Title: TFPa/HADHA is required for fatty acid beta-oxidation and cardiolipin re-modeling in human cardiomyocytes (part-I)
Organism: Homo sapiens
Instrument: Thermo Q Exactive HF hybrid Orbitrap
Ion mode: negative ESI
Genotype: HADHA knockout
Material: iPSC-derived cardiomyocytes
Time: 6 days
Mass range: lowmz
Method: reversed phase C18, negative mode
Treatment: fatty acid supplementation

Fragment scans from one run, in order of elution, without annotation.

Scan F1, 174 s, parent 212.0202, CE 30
{"peaks": {"92.0493": 27, "134.0270": 5, "136.0426": 24, "141.0003": 33, "146.0966": 50, "148.1122": 100, "156.0114": 22}}

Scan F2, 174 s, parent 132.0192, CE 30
{"peaks": {"77.0133": 100, "91.0288": 34, "132.0192": 24}}

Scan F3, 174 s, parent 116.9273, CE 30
{"peaks": {"90.0085": 3, "99.9245": 24, "116.9272": 100}}

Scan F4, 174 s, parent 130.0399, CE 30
{"peaks": {"81.5154": 10, "89.0134": 45, "130.0399": 100}}

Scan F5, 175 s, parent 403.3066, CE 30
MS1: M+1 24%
{"peaks": {"116.9714": 14, "120.8893": 15, "204.1427": 14, "214.0614": 100, "273.7061": 14, "403.3092": 56}}

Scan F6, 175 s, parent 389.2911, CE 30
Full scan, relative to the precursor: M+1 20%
{"peaks": {"87.0443": 77, "133.1597": 72, "135.9332": 73, "163.1671": 69, "224.9326": 100}}

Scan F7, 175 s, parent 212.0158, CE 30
{"peaks": {"92.0493": 29, "134.0270": 6, "136.0428": 22, "141.0004": 29, "146.0964": 47, "148.1122": 100, "156.0114": 21}}

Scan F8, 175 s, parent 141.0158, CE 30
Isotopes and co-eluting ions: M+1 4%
{"peaks": {"93.2194": 23, "96.2788": 23, "111.8205": 24, "141.0197": 100}}

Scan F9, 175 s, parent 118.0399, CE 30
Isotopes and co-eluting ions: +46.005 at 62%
{"peaks": {"73.9564": 7, "91.0289": 64, "100.9248": 41, "118.0399": 100}}

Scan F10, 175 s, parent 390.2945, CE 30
{"peaks": {"80.5986": 63, "93.1836": 59, "94.6771": 63, "119.9463": 100, "120.7768": 67, "345.6795": 68}}

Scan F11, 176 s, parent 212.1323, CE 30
{"peaks": {"92.0494": 30, "136.0425": 20, "141.0005": 27, "146.0965": 44, "148.1121": 100, "156.0114": 20, "212.1343": 6}}

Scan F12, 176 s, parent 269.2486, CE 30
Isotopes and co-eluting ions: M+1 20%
{"peaks": {"187.0087": 1, "269.2486": 100}}

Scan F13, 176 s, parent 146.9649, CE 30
{"peaks": {"94.7779": 88, "101.0224": 100, "102.9226": 89, "108.0496": 97}}

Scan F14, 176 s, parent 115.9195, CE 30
{"peaks": {"89.0133": 48, "99.9248": 15, "115.9194": 100}}

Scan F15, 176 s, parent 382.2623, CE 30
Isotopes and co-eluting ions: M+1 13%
{"peaks": {"70.1542": 60, "119.2658": 64, "217.0036": 64, "217.5885": 100, "242.5262": 67}}

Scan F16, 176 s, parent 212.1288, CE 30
{"peaks": {"92.0494": 29, "134.0269": 5, "136.0427": 22, "141.0004": 31, "146.0965": 48, "148.1122": 100, "156.0117": 20}}

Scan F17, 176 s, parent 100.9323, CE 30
{"peaks": {"83.9295": 1, "100.9324": 100}}

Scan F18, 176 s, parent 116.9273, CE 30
{"peaks": {"90.0083": 1, "99.9245": 22, "116.9273": 100}}

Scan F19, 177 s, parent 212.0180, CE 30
{"peaks": {"92.0493": 25, "134.0271": 6, "136.0426": 21, "141.0005": 29, "146.0964": 46, "148.1122": 100, "156.0117": 20}}

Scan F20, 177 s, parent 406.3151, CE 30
{"peaks": {"91.2409": 64, "173.1839": 71, "220.7198": 100, "294.2004": 55}}

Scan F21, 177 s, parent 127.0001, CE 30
{"peaks": {"79.0577": 100, "79.8655": 100, "100.0297": 91, "106.7412": 84}}

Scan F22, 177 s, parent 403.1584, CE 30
{"peaks": {"80.7708": 15, "89.9909": 13, "112.7281": 15, "213.9065": 100, "304.2369": 21}}

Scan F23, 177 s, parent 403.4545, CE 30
{"peaks": {"90.4971": 54, "92.5453": 50, "99.3414": 44, "220.5758": 100, "249.7061": 53, "289.9781": 52}}

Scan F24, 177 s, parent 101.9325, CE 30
{"peaks": {"84.4934": 5, "85.2061": 5, "101.9325": 100}}

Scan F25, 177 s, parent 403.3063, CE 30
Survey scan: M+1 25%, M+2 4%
{"peaks": {"100.8237": 15, "102.8966": 14, "107.1158": 20, "114.2828": 15, "156.5630": 16, "214.0566": 100, "323.4801": 18}}

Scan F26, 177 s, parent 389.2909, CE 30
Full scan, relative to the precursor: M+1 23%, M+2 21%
{"peaks": {"169.1027": 89, "181.0312": 93, "254.9645": 87, "321.7854": 79, "353.4257": 86, "368.9185": 100}}

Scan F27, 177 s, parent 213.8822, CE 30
{"peaks": {"92.0494": 29, "138.0382": 23, "142.9960": 25, "146.0965": 46, "148.1124": 100, "150.1185": 12, "158.0069": 20}}

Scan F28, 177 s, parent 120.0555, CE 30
{"peaks": {"120.0187": 7, "120.0555": 100}}

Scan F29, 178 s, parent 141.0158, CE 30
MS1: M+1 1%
{"peaks": {"96.6040": 25, "141.0196": 100}}

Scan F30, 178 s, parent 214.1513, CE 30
{"peaks": {"92.0493": 29, "138.0381": 18, "142.9962": 28, "146.0967": 44, "148.1124": 100, "150.1190": 12, "158.0070": 20}}

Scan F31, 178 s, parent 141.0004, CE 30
{"peaks": {"72.5323": 85, "114.0098": 100}}

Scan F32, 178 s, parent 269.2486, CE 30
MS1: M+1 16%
{"peaks": {"88.8730": 1, "159.0129": 1, "269.2485": 100}}

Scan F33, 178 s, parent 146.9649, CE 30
{"peaks": {"91.0328": 80, "94.6219": 100, "139.4511": 82}}

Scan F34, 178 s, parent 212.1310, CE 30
{"peaks": {"92.0493": 32, "136.0426": 20, "141.0005": 30, "146.0966": 48, "148.1122": 100, "156.0114": 21}}

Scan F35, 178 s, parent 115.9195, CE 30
{"peaks": {"89.0133": 76, "99.9246": 15, "115.9195": 100}}

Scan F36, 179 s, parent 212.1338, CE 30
{"peaks": {"92.0493": 32, "136.0426": 25, "141.0004": 31, "146.0965": 45, "148.1122": 100, "156.0115": 21}}

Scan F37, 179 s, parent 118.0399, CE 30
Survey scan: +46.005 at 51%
{"peaks": {"91.0289": 49, "100.9247": 17, "118.0399": 100}}

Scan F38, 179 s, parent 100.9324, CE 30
{"peaks": {"97.9892": 1, "100.9324": 100}}

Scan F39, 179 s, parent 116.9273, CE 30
{"peaks": {"73.0281": 1, "99.9246": 23, "116.9272": 100}}

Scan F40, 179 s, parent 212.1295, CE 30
{"peaks": {"92.0494": 25, "134.0268": 6, "136.0427": 23, "141.0005": 29, "146.0965": 46, "148.1122": 100, "156.0117": 17}}
